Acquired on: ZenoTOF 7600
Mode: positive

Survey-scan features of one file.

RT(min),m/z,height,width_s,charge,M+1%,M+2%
5.88,994.795,1.9e2,1,-,-,-
5.88,877.996,2.4e2,1,-,-,-
5.88,1491.891,2.6e2,2,-,-,-
5.88,1065.354,2.0e2,1,-,-,-
5.89,932.684,3.4e2,1,-,-,-
5.89,1507.490,2.5e2,1,-,-,-
5.89,932.745,2.3e2,1,-,-,-
5.89,829.276,2.2e2,1,-,-,-
5.89,1159.921,1.7e2,1,-,-,-
5.89,1507.295,2.4e2,1,-,-,-
5.89,829.218,3.8e2,1,-,-,-
5.89,932.620,2.7e2,1,-,-,-
5.89,785.576,2.3e2,2,-,-,-
5.89,1355.531,2.2e2,1,-,-,-
5.89,838.110,1.8e2,1,-,-,-
5.89,1674.991,2.3e2,1,-,-,-
5.90,1370.899,2.2e2,1,-,-,-
5.90,829.163,3.0e2,1,-,-,-
5.90,877.997,2.4e2,1,-,-,-
5.90,1147.226,1.9e2,1,-,-,-
5.90,1065.779,3.8e2,1,-,-,-
5.90,1147.610,2.7e2,1,-,-,-
5.90,1675.325,2.2e2,3,-,-,-
5.90,1507.595,1.9e2,2,-,-,-
5.90,932.748,3.6e2,1,-,-,-
5.90,877.938,1.9e2,1,-,-,-
5.91,1656.427,4.4e2,1,-,-,-
5.91,1242.908,1.7e2,1,-,-,-
5.91,1491.790,4.1e2,1,-,-,-
5.91,1065.492,1.9e2,1,-,-,-
5.91,1147.375,1.8e2,1,-,-,-
5.92,829.109,3.2e2,1,-,-,-
5.92,1147.066,2.7e2,1,-,-,-
5.92,669.177,2.1e2,1,-,-,-
5.92,785.418,2.1e2,1,-,-,-
5.92,932.685,4.8e2,1,-,-,-
5.92,1507.496,2.8e2,1,-,-,-
5.92,1491.286,2.4e2,5,-,-,-
5.92,829.274,1.8e2,1,-,-,-
5.93,877.936,2.8e2,1,-,-,-
5.93,1147.451,2.6e2,1,-,-,-
5.93,932.808,3.8e2,1,-,-,-
5.93,1256.243,2.9e2,1,-,-,-
5.93,1675.653,2.8e2,1,-,-,-
5.93,994.523,1.7e2,1,-,-,-
5.93,1656.430,2.3e2,1,-,-,-
5.93,1490.985,1.9e2,1,1,66,-
5.93,1507.793,2.1e2,1,-,-,-
5.94,932.743,2.7e2,1,-,-,-
5.94,942.746,2.2e2,1,-,-,-
5.94,1491.187,2.4e2,2,2,93,-
5.94,877.762,1.7e2,1,-,-,-
5.94,1491.588,4.8e2,1,-,-,-
5.95,785.579,3.6e2,1,-,-,-
5.95,877.880,3.2e2,1,-,-,-
5.95,878.055,3.0e2,1,-,-,-
5.95,1490.880,2.6e2,1,-,-,-
5.95,994.527,2.5e2,1,-,-,-
5.95,877.702,2.0e2,1,-,-,-
5.95,785.682,1.9e2,1,-,-,-
5.95,877.996,1.8e2,2,-,-,-
5.96,877.760,4.0e2,1,-,-,-
5.96,878.115,3.6e2,1,-,-,-
5.96,932.871,3.6e2,1,-,-,-
5.96,1507.791,2.1e2,1,-,-,-
5.96,1674.333,1.7e2,1,-,-,-
5.96,1657.428,3.1e2,1,-,-,-
5.96,1491.387,3.1e2,1,-,-,-
5.96,878.054,2.9e2,1,-,-,-
5.96,838.166,2.8e2,1,-,-,-
5.96,785.576,2.7e2,1,-,-,-
5.96,1675.435,1.9e2,4,-,-,-
5.96,994.591,1.8e2,1,-,-,-
5.96,932.750,3.7e2,1,-,-,-
5.96,942.874,3.0e2,1,-,-,-
5.96,942.813,2.1e2,1,-,-,-
5.96,785.733,1.9e2,1,-,-,-
5.96,942.998,1.7e2,1,-,-,-
5.96,1242.654,2.6e2,1,-,-,-
5.96,932.933,1.9e2,1,-,-,-
5.97,932.620,5.1e2,1,-,-,-
5.97,794.104,4.9e2,1,-,-,-
5.97,594.159,2.9e2,2,-,-,-
5.97,1243.074,2.0e2,1,-,-,-
5.97,942.812,2.5e2,1,-,-,-
5.97,785.523,1.7e2,1,-,-,-
5.97,1147.530,2.2e2,1,-,-,-
5.97,829.110,2.2e2,1,-,-,-
5.97,1657.655,2.0e2,1,-,-,-
5.97,1507.293,1.7e2,1,-,-,-
5.98,1674.771,1.8e2,2,-,-,-
5.98,877.937,3.6e2,1,-,-,-
5.98,1147.220,1.7e2,1,-,-,-
5.98,829.218,2.5e2,1,-,-,-
5.98,942.687,1.9e2,1,-,-,-
5.98,838.054,1.8e2,1,-,-,-
5.98,994.793,3.5e2,1,-,-,-
5.99,1491.595,3.4e2,1,-,-,-
5.99,1656.538,2.4e2,3,-,-,-
5.99,829.278,1.8e2,1,-,-,-
